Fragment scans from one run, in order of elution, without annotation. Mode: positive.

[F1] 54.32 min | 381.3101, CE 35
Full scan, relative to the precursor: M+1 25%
346.379 ... 32
363.401 ... 999

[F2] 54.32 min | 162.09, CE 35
143.987 ... 999

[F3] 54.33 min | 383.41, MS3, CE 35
231.236 ... 33
267.253 ... 51
347.326 ... 24
348.430 ... 411
365.406 ... 999
366.357 ... 545

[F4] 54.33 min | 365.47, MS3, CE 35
266.360 ... 34
320.409 ... 49
330.386 ... 97
347.253 ... 89
348.421 ... 999

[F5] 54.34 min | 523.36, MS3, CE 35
344.398 ... 41
415.498 ... 30
427.375 ... 41
439.460 ... 66
445.367 ... 264
451.502 ... 34
457.413 ... 874
469.343 ... 157
487.351 ... 809
505.290 ... 999

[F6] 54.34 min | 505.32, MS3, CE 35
155.205 ... 25
290.312 ... 20
342.025 ... 37
382.359 ... 62
427.467 ... 289
439.468 ... 87
451.445 ... 97
457.394 ... 250
469.315 ... 295
487.457 ... 999

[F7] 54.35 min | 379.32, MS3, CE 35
213.196 ... 85
315.428 ... 31
316.329 ... 20
343.387 ... 58
344.418 ... 55
361.333 ... 999
362.405 ... 30

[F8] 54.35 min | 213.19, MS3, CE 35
126.024 ... 66
167.127 ... 70
178.200 ... 30
195.135 ... 221
196.136 ... 999

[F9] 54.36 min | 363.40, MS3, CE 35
187.315 ... 21
229.322 ... 32
247.242 ... 23
257.213 ... 60
318.480 ... 41
328.354 ... 122
345.332 ... 62
346.323 ... 999

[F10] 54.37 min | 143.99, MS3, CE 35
116.324 ... 105
117.005 ... 999
126.740 ... 125
128.053 ... 62

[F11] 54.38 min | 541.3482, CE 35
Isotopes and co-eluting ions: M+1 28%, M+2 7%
457.384 ... 93
469.343 ... 24
487.336 ... 130
505.336 ... 109
523.434 ... 999

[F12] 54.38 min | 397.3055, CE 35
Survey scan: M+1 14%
196.144 ... 104
213.200 ... 882
361.350 ... 346
379.243 ... 999

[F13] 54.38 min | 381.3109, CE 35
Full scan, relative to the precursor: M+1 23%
346.447 ... 27
363.330 ... 999

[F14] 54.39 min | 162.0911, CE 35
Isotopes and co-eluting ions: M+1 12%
143.981 ... 999

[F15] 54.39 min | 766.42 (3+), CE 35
583.392 ... 61
646.262 ... 51
685.856 ... 89
727.083 ... 84
826.367 ... 35
926.558 ... 169
976.944 ... 38
979.695 ... 41
1032.681 ... 172
1370.616 ... 55
1848.166 ... 93
1862.299 ... 37
1914.866 ... 59
1926.757 ... 53
1934.001 ... 90
1943.547 ... 42
1953.636 ... 45
1956.678 ... 139
1962.549 ... 98
1971.638 ... 999
1976.561 ... 42
1979.527 ... 671
1981.818 ... 33
1985.997 ... 255
1990.876 ... 38
1995.986 ... 49
1996.984 ... 66
1998.834 ... 42

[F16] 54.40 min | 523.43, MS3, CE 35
427.510 ... 21
439.352 ... 68
445.376 ... 164
451.340 ... 49
457.386 ... 999
469.486 ... 122
487.463 ... 950
505.396 ... 746

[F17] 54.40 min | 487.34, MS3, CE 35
342.256 ... 22
451.352 ... 517
457.580 ... 22
469.477 ... 999

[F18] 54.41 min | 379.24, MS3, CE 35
213.423 ... 29
255.109 ... 29
315.543 ... 39
343.380 ... 34
344.316 ... 52
361.283 ... 999

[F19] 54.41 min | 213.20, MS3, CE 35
71.951 ... 34
124.057 ... 38
126.119 ... 72
142.109 ... 50
167.110 ... 95
195.385 ... 296
196.199 ... 999

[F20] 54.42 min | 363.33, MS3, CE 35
229.193 ... 25
257.291 ... 53
318.373 ... 50
328.275 ... 104
346.260 ... 999

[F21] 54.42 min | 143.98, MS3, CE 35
116.953 ... 999
126.978 ... 138

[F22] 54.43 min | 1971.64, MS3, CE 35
1601.033 ... 35
1784.741 ... 26
1792.607 ... 55
1807.734 ... 215
1825.199 ... 35
1842.791 ... 85
1863.304 ... 50
1876.092 ... 39
1878.676 ... 62
1880.880 ... 448
1882.351 ... 111
1888.199 ... 657
1895.937 ... 54
1896.915 ... 32
1897.727 ... 542
1905.841 ... 375
1920.581 ... 41
1924.295 ... 31
1929.426 ... 175
1934.640 ... 252
1936.112 ... 63
1947.419 ... 29
1948.884 ... 788
1952.137 ... 33
1957.281 ... 57
1961.509 ... 35
1963.378 ... 67
1967.739 ... 999

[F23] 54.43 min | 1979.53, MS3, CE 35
1729.685 ... 52
1798.178 ... 24
1812.547 ... 22
1837.155 ... 256
1851.981 ... 35
1875.223 ... 79
1899.292 ... 235
1909.974 ... 25
1925.689 ... 999
1926.840 ... 21
1931.591 ... 52
1937.218 ... 53
1947.680 ... 36
1952.017 ... 480
1957.803 ... 40
1959.542 ... 296
1964.812 ... 238
1970.366 ... 89
1976.423 ... 60

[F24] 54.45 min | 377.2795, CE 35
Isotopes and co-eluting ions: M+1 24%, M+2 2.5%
342.309 ... 35
359.297 ... 999

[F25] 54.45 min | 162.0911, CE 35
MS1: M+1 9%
143.987 ... 999

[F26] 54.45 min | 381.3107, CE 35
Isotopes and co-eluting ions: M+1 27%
346.496 ... 26
363.427 ... 999

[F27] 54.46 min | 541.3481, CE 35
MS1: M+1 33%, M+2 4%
457.397 ... 139
458.443 ... 63
487.393 ... 130
488.455 ... 66
505.332 ... 111
506.439 ... 48
523.355 ... 999
524.368 ... 327

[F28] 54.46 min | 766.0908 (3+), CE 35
344.288 ... 28
685.743 ... 46
732.882 ... 55
926.540 ... 123
979.647 ... 36
1032.651 ... 67
1859.692 ... 92
1871.265 ... 64
1896.779 ... 45
1907.503 ... 67
1908.189 ... 250
1918.767 ... 109
1926.234 ... 205
1927.311 ... 41
1947.178 ... 148
1948.442 ... 45
1952.644 ... 43
1958.419 ... 72
1960.676 ... 406
1963.795 ... 999
1966.550 ... 108
1975.814 ... 107
1988.373 ... 55
1990.659 ... 72
1991.487 ... 70
1993.635 ... 181
1995.006 ... 36
1997.991 ... 180

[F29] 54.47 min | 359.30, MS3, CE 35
147.135 ... 20
201.225 ... 26
206.149 ... 23
215.048 ... 33
218.117 ... 32
225.212 ... 66
227.091 ... 44
243.142 ... 138
245.128 ... 78
253.115 ... 143
270.248 ... 25
271.200 ... 233
288.209 ... 439
324.491 ... 41
341.452 ... 180
342.288 ... 999

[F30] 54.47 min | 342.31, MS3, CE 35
148.632 ... 232
151.883 ... 112
155.881 ... 79
164.007 ... 109
169.104 ... 184
175.991 ... 538
187.891 ... 209
190.138 ... 191
192.247 ... 153
201.182 ... 174
204.049 ... 320
206.089 ... 990
218.233 ... 620
219.963 ... 178
230.205 ... 236
243.298 ... 327
246.224 ... 102
252.350 ... 71
254.453 ... 241
256.529 ... 166
271.412 ... 221
272.382 ... 145
282.265 ... 191
296.346 ... 241
300.250 ... 999
314.143 ... 212
324.261 ... 879

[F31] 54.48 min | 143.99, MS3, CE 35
117.023 ... 999
126.968 ... 48

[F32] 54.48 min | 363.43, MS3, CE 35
241.277 ... 23
257.314 ... 39
318.391 ... 35
328.415 ... 114
346.350 ... 999

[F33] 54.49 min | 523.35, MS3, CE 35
439.485 ... 28
445.559 ... 56
451.097 ... 20
457.376 ... 999
469.153 ... 105
487.488 ... 825
505.336 ... 378
505.943 ... 27

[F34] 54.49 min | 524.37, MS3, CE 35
440.416 ... 44
446.310 ... 80
452.473 ... 43
457.732 ... 107
458.480 ... 891
470.349 ... 88
488.418 ... 999
506.317 ... 389

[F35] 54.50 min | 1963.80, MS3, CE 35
1637.689 ... 44
1773.633 ... 64
1781.806 ... 109
1788.562 ... 39
1809.800 ... 271
1820.388 ... 39
1837.152 ... 808
1842.266 ... 214
1871.069 ... 169
1884.968 ... 168
1891.302 ... 311
1895.658 ... 38
1904.996 ... 73
1906.890 ... 34
1908.129 ... 233
1910.802 ... 186
1913.776 ... 999
1916.900 ... 35
1918.752 ... 108
1921.865 ... 590
1929.691 ... 39
1936.931 ... 36
1942.298 ... 316
1953.839 ... 148
1954.874 ... 38
1957.186 ... 102
1958.426 ... 882
1960.734 ... 47

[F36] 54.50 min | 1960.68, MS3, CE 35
1577.406 ... 58
1687.074 ... 552
1801.660 ... 66
1822.183 ... 826
1834.098 ... 430
1835.891 ... 87
1858.811 ... 131
1891.347 ... 57
1895.132 ... 341
1896.727 ... 67
1907.135 ... 63
1915.038 ... 928
1918.488 ... 56
1920.647 ... 999
1924.065 ... 291
1925.225 ... 56
1929.910 ... 524
1935.702 ... 361
1936.543 ... 491
1938.871 ... 107
1944.930 ... 392
1945.666 ... 67
1946.726 ... 94
1948.928 ... 94
1953.240 ... 110
1954.583 ... 80
1956.422 ... 594
1957.566 ... 63

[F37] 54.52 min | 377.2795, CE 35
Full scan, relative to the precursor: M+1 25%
342.286 ... 35
359.295 ... 999

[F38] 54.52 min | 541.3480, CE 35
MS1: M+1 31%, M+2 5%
457.426 ... 127
458.363 ... 155
487.369 ... 127
488.450 ... 128
505.322 ... 97
506.332 ... 111
523.389 ... 999
524.388 ... 724

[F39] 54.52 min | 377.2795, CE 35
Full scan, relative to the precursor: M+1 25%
343.359 ... 33
359.301 ... 467
360.299 ... 999

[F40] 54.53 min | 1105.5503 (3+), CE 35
852.622 ... 80
923.435 ... 164
1007.405 ... 62
1038.645 ... 69
1061.642 ... 185
1087.861 ... 84
1187.630 ... 214
1196.623 ... 179
1223.131 ... 77
1232.312 ... 133
1338.314 ... 232
1430.703 ... 63
1513.147 ... 81
1591.881 ... 61
1873.471 ... 139
1892.385 ... 73
1902.086 ... 215
1916.135 ... 116
1935.562 ... 134
1940.005 ... 290
1946.344 ... 73
1948.684 ... 122
1972.067 ... 160
1985.523 ... 152
1989.886 ... 185
1996.963 ... 285
1998.895 ... 999
1999.677 ... 107

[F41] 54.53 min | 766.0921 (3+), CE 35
516.995 ... 49
636.336 ... 45
676.686 ... 54
685.915 ... 68
926.618 ... 238
979.567 ... 92
1032.675 ... 95
1253.604 ... 37
1817.064 ... 69
1874.442 ... 70
1878.420 ... 93
1879.179 ... 117
1896.208 ... 309
1905.500 ... 136
1917.711 ... 63
1921.991 ... 60
1933.164 ... 214
1936.501 ... 106
1938.782 ... 40
1942.336 ... 618
1947.547 ... 481
1961.046 ... 45
1969.514 ... 999
1983.380 ... 88
1992.229 ... 242
1994.335 ... 412
1995.799 ... 310
1998.962 ... 71

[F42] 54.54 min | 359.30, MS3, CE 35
201.127 ... 23
205.945 ... 30
215.142 ... 31
218.150 ... 51
225.250 ... 77
227.248 ... 29
235.249 ... 28
243.144 ... 135
245.163 ... 56
253.075 ... 142
270.198 ... 22
271.167 ... 233
288.164 ... 479
324.351 ... 46
341.523 ... 213
342.282 ... 999

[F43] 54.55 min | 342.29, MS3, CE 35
169.268 ... 187
175.269 ... 233
192.800 ... 118
202.087 ... 245
204.145 ... 291
206.242 ... 391
211.106 ... 186
217.742 ... 116
220.168 ... 234
225.016 ... 350
226.998 ... 106
229.989 ... 74
232.371 ... 80
242.357 ... 141
243.278 ... 553
257.303 ... 398
258.147 ... 113
269.574 ... 116
270.317 ... 80
271.075 ... 471
273.073 ... 201
282.305 ... 98
286.649 ... 85
288.357 ... 160
300.376 ... 999
313.058 ... 182
314.476 ... 134
324.323 ... 760

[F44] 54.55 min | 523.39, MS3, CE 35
439.387 ... 35
445.453 ... 74
451.436 ... 50
457.359 ... 999
469.367 ... 113
487.460 ... 759
505.401 ... 407

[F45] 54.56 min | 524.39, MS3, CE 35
380.434 ... 21
440.333 ... 50
446.477 ... 72
457.653 ... 109
458.460 ... 995
470.534 ... 112
487.753 ... 63
488.379 ... 999
506.411 ... 465

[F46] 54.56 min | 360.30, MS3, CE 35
202.207 ... 26
204.221 ... 23
205.989 ... 26
218.311 ... 30
225.154 ... 28
226.131 ... 41
228.107 ... 22
243.141 ... 71
244.137 ... 114
246.257 ... 45
253.181 ... 35
254.239 ... 117
271.171 ... 62
272.300 ... 173
288.185 ... 85
289.275 ... 283
301.274 ... 20
325.364 ... 43
342.350 ... 145
343.385 ... 999

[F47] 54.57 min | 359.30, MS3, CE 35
146.802 ... 84
159.168 ... 34
203.342 ... 41
206.075 ... 78
211.249 ... 27
220.357 ... 85
221.129 ... 140
237.380 ... 53
243.186 ... 323
253.162 ... 170
256.386 ... 27
271.259 ... 24
288.502 ... 53
289.453 ... 81
290.615 ... 71
314.264 ... 44
342.209 ... 999
343.448 ... 345

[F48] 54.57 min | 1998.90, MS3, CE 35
1789.751 ... 32
1828.154 ... 32
1905.213 ... 459
1907.247 ... 50
1913.712 ... 200
1914.636 ... 77
1917.625 ... 157
1923.995 ... 309
1930.420 ... 115
1944.339 ... 999
1945.626 ... 255
1948.555 ... 32
1951.495 ... 139
1952.623 ... 316
1958.301 ... 77
1961.120 ... 277
1967.935 ... 117
1969.393 ... 64
1972.154 ... 445
1979.068 ... 35
1981.441 ... 68
1982.834 ... 46
1984.436 ... 78
1986.455 ... 104
1988.332 ... 69
1991.852 ... 39
1995.635 ... 819
1997.291 ... 193

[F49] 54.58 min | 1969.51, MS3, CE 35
1754.201 ... 42
1816.781 ... 21
1836.879 ... 23
1847.313 ... 71
1860.303 ... 32
1870.585 ... 164
1874.449 ... 330
1901.932 ... 45
1909.606 ... 100
1917.287 ... 92
1918.773 ... 84
1920.570 ... 290
1922.876 ... 565
1932.778 ... 49
1949.058 ... 91
1955.913 ... 133
1959.730 ... 999
1960.627 ... 25
1962.626 ... 22

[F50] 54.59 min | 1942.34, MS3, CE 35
1219.104 ... 20
1776.831 ... 52
1842.198 ... 325
1848.812 ... 20
1866.070 ... 34
1870.204 ... 51
1879.700 ... 72
1898.607 ... 24
1901.259 ... 26
1902.166 ... 56
1908.906 ... 42
1909.668 ... 41
1923.544 ... 999
1933.273 ... 92
1938.083 ... 167

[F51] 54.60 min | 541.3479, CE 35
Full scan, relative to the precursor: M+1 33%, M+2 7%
457.389 ... 102
458.368 ... 158
487.401 ... 117
488.479 ... 123
505.297 ... 104
506.397 ... 84
523.378 ... 999
524.376 ... 653

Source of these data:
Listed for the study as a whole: food metagenome, blank sample
Acquired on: LTQ-FT (Thermo Fisher Scientific)
Sample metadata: food: Bread; organism: food metagenome
Study: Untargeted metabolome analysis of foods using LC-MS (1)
